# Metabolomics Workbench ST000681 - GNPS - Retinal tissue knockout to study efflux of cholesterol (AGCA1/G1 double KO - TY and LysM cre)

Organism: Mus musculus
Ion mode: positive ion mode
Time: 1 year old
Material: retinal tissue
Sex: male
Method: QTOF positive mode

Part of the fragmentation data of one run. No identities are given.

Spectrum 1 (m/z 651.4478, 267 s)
- 198.087; 4
- 321.318; 5
- 338.342; 26
- 360.325; 9
- 362.330; 6
- 376.304; 6
- 396.395; 13
- 518.306; 8
- 518.386; 3
- 592.448; 100

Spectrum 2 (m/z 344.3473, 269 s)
- 296.327; 3
- 298.341; 3
- 303.305; 10
- 305.314; 6
- 321.317; 16
- 323.322; 10
- 327.077; 10
- 338.343; 82
- 340.348; 89
- 344.350; 100

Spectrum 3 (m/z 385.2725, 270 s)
- 338.345; 5
- 340.350; 5
- 344.350; 12
- 360.325; 100
- 385.275; 15

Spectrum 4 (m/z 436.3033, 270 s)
- 338.341; 6
- 340.349; 6
- 344.349; 9
- 360.324; 100
- 385.274; 25
- 393.370; 6
- 394.294; 6
- 394.309; 6
- 411.383; 45
- 436.304; 29

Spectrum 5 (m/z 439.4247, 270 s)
- 102.129; 8
- 340.350; 5
- 344.356; 12
- 360.325; 100
- 385.275; 22
- 393.371; 10
- 394.299; 25
- 411.384; 46
- 436.312; 44
- 436.413; 7

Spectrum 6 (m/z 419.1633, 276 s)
- 57.074; 19
- 71.089; 34
- 85.104; 16
- 127.150; 11
- 148.122; 4
- 149.023; 100
- 167.035; 5
- 275.162; 14
- 293.173; 10
- 419.162; 11

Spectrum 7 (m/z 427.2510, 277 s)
- 148.121; 3
- 149.024; 100
- 167.034; 10
- 275.164; 10
- 293.180; 12
- 363.097; 5
- 419.167; 18
- 419.314; 39
- 419.387; 6
- 427.248; 21

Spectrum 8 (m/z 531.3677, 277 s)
- 215.145; 5
- 223.054; 6
- 229.004; 3
- 271.204; 6
- 279.116; 12
- 305.034; 6
- 335.176; 20
- 361.096; 15
- 417.158; 100
- 419.314; 2

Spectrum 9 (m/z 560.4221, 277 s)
- 215.145; 8
- 223.050; 6
- 271.207; 6
- 279.115; 8
- 305.038; 8
- 335.176; 18
- 361.096; 20
- 417.157; 100
- 531.368; 8
- 560.422; 6

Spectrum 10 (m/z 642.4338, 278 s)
- 223.053; 19
- 271.207; 13
- 279.115; 21
- 335.180; 13
- 397.060; 14
- 453.123; 53
- 509.186; 100
- 565.247; 27
- 621.311; 53
- 625.319; 21

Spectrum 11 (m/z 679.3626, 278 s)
- 59.064; 11
- 509.182; 1
- 621.312; 1
- 643.292; 23
- 677.193; 2
- 679.360; 100

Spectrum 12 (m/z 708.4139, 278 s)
- 88.114; 15
- 510.193; 1
- 511.191; 2
- 566.253; 1
- 567.254; 2
- 622.313; 2
- 623.317; 11
- 679.364; 13
- 706.155; 1
- 708.413; 100

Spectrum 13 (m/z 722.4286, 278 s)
- 102.129; 21
- 509.185; 5
- 565.244; 3
- 621.308; 57
- 708.414; 100
- 722.423; 100

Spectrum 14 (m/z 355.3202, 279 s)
- 55.056; 6
- 57.073; 8
- 83.089; 6
- 95.089; 7
- 121.101; 9
- 135.116; 7
- 303.305; 8
- 321.314; 15
- 337.306; 18
- 338.342; 100

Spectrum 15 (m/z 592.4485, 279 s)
- 223.053; 25
- 241.064; 5
- 271.206; 5
- 279.117; 14
- 335.177; 6
- 397.062; 7
- 453.122; 24
- 509.186; 74
- 565.249; 100
- 592.453; 50

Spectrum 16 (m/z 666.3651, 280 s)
- 223.052; 8
- 279.118; 7
- 335.183; 4
- 397.059; 3
- 453.123; 15
- 509.186; 54
- 565.247; 83
- 592.451; 100
- 621.305; 33
- 666.366; 67

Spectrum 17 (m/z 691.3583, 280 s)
- 71.064; 17
- 223.053; 5
- 279.117; 5
- 453.125; 13
- 509.184; 50
- 565.250; 66
- 592.445; 78
- 621.311; 51
- 666.363; 100
- 691.367; 22

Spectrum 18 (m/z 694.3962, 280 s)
- 74.099; 18
- 453.120; 6
- 509.190; 19
- 565.250; 24
- 579.527; 29
- 592.450; 31
- 621.311; 20
- 666.363; 41
- 691.362; 16
- 694.396; 100

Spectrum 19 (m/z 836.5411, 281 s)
- 337.278; 6
- 361.271; 3
- 385.274; 4
- 621.309; 4
- 651.532; 7
- 694.410; 3
- 709.418; 100
- 738.416; 13
- 819.512; 2
- 836.546; 14

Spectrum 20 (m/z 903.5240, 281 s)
- 207.999; 50
- 651.532; 7
- 695.503; 23
- 696.509; 10
- 709.415; 41
- 717.485; 100
- 718.486; 47
- 815.463; 23
- 816.467; 12
- 836.539; 9

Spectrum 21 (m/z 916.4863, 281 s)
- 207.999; 7
- 565.244; 5
- 621.308; 79
- 638.336; 48
- 696.506; 5
- 717.481; 14
- 718.482; 24
- 816.465; 5
- 902.493; 59
- 903.496; 100

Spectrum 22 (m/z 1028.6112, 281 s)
- 509.185; 4
- 565.245; 9
- 621.309; 100
- 638.335; 42
- 717.484; 4
- 718.486; 6
- 902.489; 21
- 903.495; 32
- 916.500; 2
- 1028.615; 5

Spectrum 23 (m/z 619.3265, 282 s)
- 223.052; 28
- 241.061; 4
- 279.116; 5
- 297.128; 3
- 397.060; 7
- 453.125; 22
- 509.185; 100

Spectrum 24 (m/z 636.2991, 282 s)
- 223.052; 20
- 241.063; 3
- 279.112; 4
- 297.125; 2
- 397.060; 5
- 453.123; 17
- 509.184; 100

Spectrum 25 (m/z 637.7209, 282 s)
- 223.052; 3
- 271.207; 3
- 279.114; 4
- 335.177; 5
- 453.123; 7
- 509.185; 27
- 565.247; 20
- 621.308; 100

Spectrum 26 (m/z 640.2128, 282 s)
- 454.126; 8
- 455.129; 9
- 509.186; 9
- 510.189; 24
- 511.190; 36
- 566.252; 14
- 567.253; 40
- 621.314; 11
- 622.314; 15
- 623.315; 100

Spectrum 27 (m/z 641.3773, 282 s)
- 280.118; 3
- 454.127; 4
- 455.130; 7
- 510.190; 8
- 511.192; 21
- 512.195; 13
- 567.255; 9
- 568.258; 13
- 623.318; 18
- 624.319; 100

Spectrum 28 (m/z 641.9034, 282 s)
- 455.130; 7
- 456.131; 6
- 510.188; 4
- 511.192; 18
- 512.194; 27
- 567.253; 6
- 568.257; 19
- 623.316; 5
- 624.320; 100
- 625.323; 13

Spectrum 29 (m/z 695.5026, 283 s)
- 74.099; 4
- 511.191; 6
- 512.192; 9
- 568.256; 7
- 580.537; 8
- 624.319; 40
- 625.324; 9
- 641.347; 4
- 659.265; 72
- 695.503; 100

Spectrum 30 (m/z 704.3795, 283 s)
- 84.083; 3
- 511.198; 3
- 512.190; 4
- 580.539; 10
- 624.319; 21
- 625.324; 5
- 641.347; 3
- 659.262; 49
- 695.406; 23
- 695.503; 100
